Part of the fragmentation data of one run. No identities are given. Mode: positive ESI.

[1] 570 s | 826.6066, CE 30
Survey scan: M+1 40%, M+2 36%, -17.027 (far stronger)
m/z:109.1503, int:0.108
m/z:130.0319, int:0.117
m/z:184.0734, int:1.000
m/z:504.3500, int:0.273
m/z:524.3221, int:0.246
m/z:525.3224, int:0.134

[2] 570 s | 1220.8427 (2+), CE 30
m/z:184.0730, int:1.000
m/z:504.3459, int:0.099
m/z:524.3141, int:0.178
m/z:645.4859, int:0.285
m/z:646.4908, int:0.130
m/z:769.4710, int:0.136
m/z:770.4820, int:0.073
m/z:806.5730, int:0.100
m/z:828.5475, int:0.247
m/z:829.5549, int:0.088

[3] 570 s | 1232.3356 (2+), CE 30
m/z:645.4840, int:1.000
m/z:646.4899, int:0.581
m/z:647.4949, int:0.153
m/z:769.4745, int:0.505
m/z:770.4849, int:0.383
m/z:771.4872, int:0.098
m/z:828.5542, int:0.753
m/z:828.7371, int:0.090
m/z:829.5552, int:0.574
m/z:830.5574, int:0.137

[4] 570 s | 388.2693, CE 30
m/z:51.3659, int:0.602
m/z:51.9171, int:0.571
m/z:72.3495, int:0.620
m/z:88.1118, int:1.000
m/z:113.0965, int:0.551
m/z:154.3654, int:0.639
m/z:187.6607, int:0.615
m/z:211.5920, int:0.566

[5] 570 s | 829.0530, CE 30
m/z:95.0854, int:0.027
m/z:146.9817, int:0.722
m/z:339.2888, int:0.070
m/z:487.2220, int:0.051
m/z:623.5030, int:0.107
m/z:624.5067, int:0.043
m/z:645.4852, int:1.000
m/z:646.4888, int:0.497
m/z:769.4779, int:0.258
m/z:770.4806, int:0.131

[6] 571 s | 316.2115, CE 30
m/z:70.2675, int:0.868
m/z:101.7046, int:0.949
m/z:111.0444, int:1.000
m/z:148.4852, int:0.961

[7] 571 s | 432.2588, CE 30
m/z:63.4886, int:0.917
m/z:72.5718, int:0.774
m/z:88.1114, int:1.000
m/z:98.4534, int:0.857
m/z:144.6690, int:0.959
m/z:274.2530, int:0.885
m/z:397.4442, int:0.915

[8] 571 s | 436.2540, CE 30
m/z:55.3151, int:0.598
m/z:114.4605, int:0.748
m/z:149.0233, int:1.000
m/z:243.3647, int:0.519

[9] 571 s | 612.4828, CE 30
m/z:74.8871, int:1.000
m/z:138.9969, int:0.819
m/z:264.1894, int:0.803
m/z:274.8312, int:0.708
m/z:437.2137, int:0.946

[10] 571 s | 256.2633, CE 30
m/z:148.8444, int:0.174
m/z:169.0177, int:0.193
m/z:174.8799, int:0.170
m/z:184.9938, int:0.173
m/z:196.0029, int:0.177
m/z:256.2628, int:1.000

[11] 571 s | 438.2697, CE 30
m/z:73.8807, int:0.748
m/z:76.6022, int:0.812
m/z:85.7761, int:0.758
m/z:89.0597, int:0.866
m/z:152.4362, int:0.829
m/z:230.6475, int:1.000

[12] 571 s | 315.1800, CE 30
m/z:76.3870, int:0.989
m/z:82.4226, int:0.918
m/z:139.1987, int:0.983
m/z:215.4718, int:1.000

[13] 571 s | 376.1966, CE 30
m/z:64.9683, int:0.772
m/z:72.6906, int:0.856
m/z:92.7474, int:0.813
m/z:97.0644, int:1.000
m/z:206.3244, int:0.801
m/z:271.0158, int:0.682

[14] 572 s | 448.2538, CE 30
m/z:54.1143, int:0.637
m/z:88.1123, int:1.000
m/z:126.7272, int:0.635
m/z:138.4115, int:0.685
m/z:446.0538, int:0.708

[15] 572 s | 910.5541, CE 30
m/z:146.9823, int:0.447
m/z:150.0856, int:0.101
m/z:184.0727, int:0.188
m/z:409.9564, int:0.118
m/z:431.1406, int:0.095
m/z:645.4838, int:1.000
m/z:646.4861, int:0.101
m/z:769.4767, int:0.414
m/z:828.5498, int:0.491

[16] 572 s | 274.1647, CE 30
m/z:221.1161, int:1.000
m/z:223.8223, int:0.898
m/z:224.1870, int:0.873

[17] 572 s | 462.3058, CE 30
m/z:88.1122, int:0.909
m/z:100.0424, int:0.883
m/z:262.1595, int:1.000
m/z:335.7845, int:0.932

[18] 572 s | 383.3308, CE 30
m/z:232.4165, int:0.271
m/z:282.0425, int:0.265
m/z:298.4951, int:0.257
m/z:378.3776, int:0.291
m/z:383.3309, int:1.000

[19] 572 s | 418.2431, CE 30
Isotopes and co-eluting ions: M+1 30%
m/z:88.1121, int:1.000
m/z:99.0436, int:0.628
m/z:158.0247, int:0.698
m/z:368.7328, int:0.679

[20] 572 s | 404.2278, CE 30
m/z:60.6166, int:0.761
m/z:61.4500, int:0.807
m/z:61.5761, int:0.831
m/z:71.5638, int:1.000
m/z:99.8625, int:0.733

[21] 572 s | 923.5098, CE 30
m/z:184.0730, int:1.000
m/z:300.0143, int:0.119
m/z:301.0123, int:0.068
m/z:504.3463, int:0.056
m/z:524.3130, int:0.115
m/z:525.3077, int:0.042
m/z:592.3057, int:0.029
m/z:806.5688, int:0.087

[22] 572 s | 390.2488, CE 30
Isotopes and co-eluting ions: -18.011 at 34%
m/z:71.0854, int:0.166
m/z:149.0230, int:1.000
m/z:183.1193, int:0.171
m/z:279.3074, int:0.144

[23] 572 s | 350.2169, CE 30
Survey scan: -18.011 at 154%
m/z:75.2594, int:0.952
m/z:131.0814, int:0.909
m/z:141.1593, int:0.963
m/z:153.3819, int:0.870
m/z:229.2563, int:1.000

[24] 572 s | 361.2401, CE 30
m/z:52.6161, int:0.916
m/z:56.6726, int:0.858
m/z:65.9929, int:0.829
m/z:102.2961, int:0.863
m/z:105.8418, int:1.000
m/z:134.2626, int:0.995

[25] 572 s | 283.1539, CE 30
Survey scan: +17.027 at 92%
m/z:94.9727, int:1.000
m/z:116.9551, int:0.774
m/z:229.9537, int:0.830
m/z:281.1062, int:0.755

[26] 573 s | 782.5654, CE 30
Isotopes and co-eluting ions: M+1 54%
m/z:86.0962, int:0.032
m/z:184.0731, int:1.000
m/z:185.0764, int:0.122

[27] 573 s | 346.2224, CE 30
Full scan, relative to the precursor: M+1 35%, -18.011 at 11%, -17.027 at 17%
m/z:50.6371, int:0.843
m/z:64.5908, int:0.906
m/z:65.1358, int:0.856
m/z:65.8752, int:0.856
m/z:101.0726, int:0.805
m/z:125.9213, int:0.869
m/z:246.3653, int:1.000

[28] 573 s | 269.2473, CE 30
m/z:52.7709, int:0.819
m/z:52.9307, int:0.845
m/z:83.3057, int:1.000
m/z:89.2505, int:0.985
m/z:98.1853, int:0.829
m/z:107.5635, int:0.890
m/z:231.2704, int:0.991

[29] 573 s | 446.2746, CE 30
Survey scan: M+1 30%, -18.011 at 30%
m/z:50.1515, int:0.413
m/z:88.1120, int:1.000
m/z:97.6414, int:0.424
m/z:104.1705, int:0.429
m/z:141.3196, int:0.406
m/z:142.8926, int:0.392

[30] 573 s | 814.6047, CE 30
m/z:118.8454, int:0.078
m/z:184.0733, int:1.000
m/z:399.1631, int:0.100
m/z:754.3165, int:0.106
m/z:765.8274, int:0.094

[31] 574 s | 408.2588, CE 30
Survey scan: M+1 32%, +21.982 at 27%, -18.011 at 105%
m/z:72.2900, int:1.000
m/z:109.5870, int:0.995
m/z:119.2911, int:0.944
m/z:224.6069, int:0.947

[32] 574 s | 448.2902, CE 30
m/z:88.1120, int:1.000
m/z:116.1347, int:0.412
m/z:148.0455, int:0.382
m/z:289.8304, int:0.367

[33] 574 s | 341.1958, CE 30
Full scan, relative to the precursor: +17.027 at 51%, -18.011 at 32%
m/z:131.8505, int:0.945
m/z:210.5134, int:1.000

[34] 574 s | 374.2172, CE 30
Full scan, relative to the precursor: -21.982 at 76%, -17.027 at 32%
m/z:53.5496, int:0.921
m/z:54.2662, int:0.844
m/z:107.4991, int:0.752
m/z:107.9028, int:0.867
m/z:202.1406, int:0.899
m/z:237.8968, int:1.000

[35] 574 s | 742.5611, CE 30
m/z:114.1288, int:0.338
m/z:184.0737, int:0.521
m/z:483.2043, int:0.337
m/z:570.5471, int:1.000
m/z:573.4882, int:0.953
m/z:637.9135, int:0.333

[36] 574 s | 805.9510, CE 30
m/z:86.0963, int:0.029
m/z:184.0733, int:1.000

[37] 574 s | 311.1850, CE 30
m/z:55.4999, int:0.875
m/z:70.8608, int:0.849
m/z:94.4944, int:0.951
m/z:105.2527, int:0.816
m/z:126.2375, int:0.877
m/z:135.7733, int:1.000

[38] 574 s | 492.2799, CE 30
m/z:91.9991, int:0.876
m/z:102.1277, int:0.990
m/z:156.0332, int:0.889
m/z:182.9081, int:0.804
m/z:256.9295, int:1.000
m/z:441.2411, int:0.904

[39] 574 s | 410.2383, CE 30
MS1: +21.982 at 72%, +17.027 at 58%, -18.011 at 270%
m/z:83.3672, int:0.991
m/z:144.2855, int:0.888
m/z:176.8177, int:0.884
m/z:182.4998, int:1.000
m/z:218.6895, int:0.901

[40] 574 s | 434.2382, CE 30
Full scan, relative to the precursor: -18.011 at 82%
m/z:51.8145, int:0.862
m/z:84.7767, int:0.771
m/z:88.1113, int:0.825
m/z:128.2392, int:0.799
m/z:132.1141, int:0.839
m/z:360.2852, int:1.000

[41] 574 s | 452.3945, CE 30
m/z:89.0598, int:0.829
m/z:133.0855, int:1.000
m/z:204.0971, int:0.609
m/z:246.8191, int:0.719

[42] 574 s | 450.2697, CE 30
m/z:77.0672, int:0.403
m/z:88.1117, int:1.000
m/z:100.7006, int:0.395
m/z:263.2589, int:0.427

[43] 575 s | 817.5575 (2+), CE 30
m/z:184.0732, int:1.000
m/z:185.0764, int:0.045
m/z:524.3146, int:0.084
m/z:634.4902, int:0.048
m/z:645.4841, int:0.166
m/z:646.4924, int:0.059
m/z:769.4790, int:0.088
m/z:817.5673, int:0.045
m/z:828.5569, int:0.080
m/z:829.5546, int:0.054

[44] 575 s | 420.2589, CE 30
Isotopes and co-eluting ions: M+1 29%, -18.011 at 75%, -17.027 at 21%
m/z:52.4625, int:0.924
m/z:59.0603, int:0.861
m/z:88.2397, int:0.917
m/z:96.0327, int:0.885
m/z:106.4406, int:0.935
m/z:106.5671, int:0.953
m/z:127.3368, int:1.000
m/z:136.3231, int:0.890
m/z:158.4022, int:0.907

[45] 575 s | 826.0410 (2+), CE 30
m/z:167.7883, int:0.286
m/z:184.0740, int:1.000
m/z:307.7117, int:0.272
m/z:504.3499, int:0.533
m/z:524.3171, int:0.840
m/z:588.8076, int:0.391
m/z:615.6418, int:0.343
m/z:807.0760, int:0.365

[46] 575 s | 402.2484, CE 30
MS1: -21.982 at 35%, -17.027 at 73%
m/z:56.6674, int:0.850
m/z:70.2142, int:0.870
m/z:78.3718, int:0.726
m/z:80.0674, int:0.911
m/z:88.1120, int:0.896
m/z:89.2234, int:0.935
m/z:90.3153, int:0.799
m/z:105.5132, int:1.000

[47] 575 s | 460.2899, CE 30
m/z:50.9764, int:0.681
m/z:102.1282, int:0.722
m/z:119.0856, int:1.000
m/z:127.9988, int:0.610
m/z:159.0647, int:0.878
m/z:227.8457, int:0.690
m/z:258.0767, int:0.677

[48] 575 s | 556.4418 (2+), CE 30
m/z:133.0853, int:1.000
m/z:165.7206, int:0.506
m/z:276.0413, int:0.657
m/z:278.0037, int:0.552
m/z:616.2454, int:0.741
m/z:794.3057, int:0.567

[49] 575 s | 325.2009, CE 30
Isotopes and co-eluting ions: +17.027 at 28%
m/z:168.7978, int:0.839
m/z:219.8911, int:0.886
m/z:241.2317, int:1.000
m/z:253.9609, int:0.816

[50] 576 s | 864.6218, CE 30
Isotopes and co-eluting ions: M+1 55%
m/z:184.0732, int:1.000
m/z:806.5682, int:0.057

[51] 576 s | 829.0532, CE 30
m/z:146.9816, int:0.678
m/z:184.0731, int:0.030
m/z:339.2878, int:0.065
m/z:487.2238, int:0.042
m/z:623.5046, int:0.089
m/z:624.5076, int:0.037
m/z:645.4850, int:1.000
m/z:646.4883, int:0.437
m/z:769.4767, int:0.258
m/z:770.4797, int:0.119

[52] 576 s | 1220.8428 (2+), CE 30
m/z:184.0732, int:1.000
m/z:437.6833, int:0.207
m/z:561.5477, int:0.207
m/z:645.4892, int:0.687
m/z:646.4932, int:0.350
m/z:769.4778, int:0.421
m/z:806.5599, int:0.282
m/z:829.5526, int:0.276
m/z:1101.8230, int:0.183
m/z:1605.8750, int:0.239

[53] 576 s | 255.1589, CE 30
m/z:111.0437, int:1.000
m/z:127.2805, int:0.770
m/z:128.3892, int:0.716
m/z:174.5657, int:0.913
m/z:180.5470, int:0.835

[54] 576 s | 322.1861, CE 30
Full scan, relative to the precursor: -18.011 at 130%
m/z:65.6002, int:0.832
m/z:112.7510, int:0.889
m/z:195.7939, int:1.000
m/z:197.4231, int:0.750
m/z:225.7904, int:0.843
m/z:263.2042, int:0.790

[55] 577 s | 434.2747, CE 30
m/z:63.3810, int:0.587
m/z:64.9985, int:0.570
m/z:88.1121, int:1.000
m/z:95.8477, int:0.716

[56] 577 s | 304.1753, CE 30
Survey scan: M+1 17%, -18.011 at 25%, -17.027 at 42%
m/z:54.4133, int:1.000
m/z:55.4245, int:0.948
m/z:79.2358, int:0.970
m/z:109.1928, int:0.916
m/z:109.8210, int:0.985

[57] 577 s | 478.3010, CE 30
m/z:51.0401, int:0.218
m/z:88.1119, int:1.000
m/z:126.8772, int:0.243
m/z:131.0923, int:0.185
m/z:332.7602, int:0.207

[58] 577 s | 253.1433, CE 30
m/z:52.7118, int:1.000
m/z:198.9835, int:0.906
m/z:204.8979, int:0.868

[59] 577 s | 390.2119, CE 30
m/z:88.1119, int:0.147
m/z:122.5779, int:0.129
m/z:127.7597, int:0.146
m/z:134.1116, int:0.130
m/z:149.0232, int:1.000
m/z:172.5201, int:0.119
m/z:264.4857, int:0.170

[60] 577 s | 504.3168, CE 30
m/z:73.9536, int:0.986
m/z:88.1119, int:1.000
m/z:98.8860, int:0.919
m/z:102.1283, int:0.822

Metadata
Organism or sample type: Caenorhabditis elegans
Instrument: Thermo Orbitrap ID-X Tribrid
Study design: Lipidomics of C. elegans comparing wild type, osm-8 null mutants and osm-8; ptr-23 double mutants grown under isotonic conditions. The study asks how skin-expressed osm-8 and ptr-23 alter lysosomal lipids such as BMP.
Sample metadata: method: positive mode lipidomics, C18; material: whole worms (day 1 adults); genotype: osm-8(dr170) mutant; medium: NGM plates with OP50, 51 mM NaCl; time: day 1 adult
Title: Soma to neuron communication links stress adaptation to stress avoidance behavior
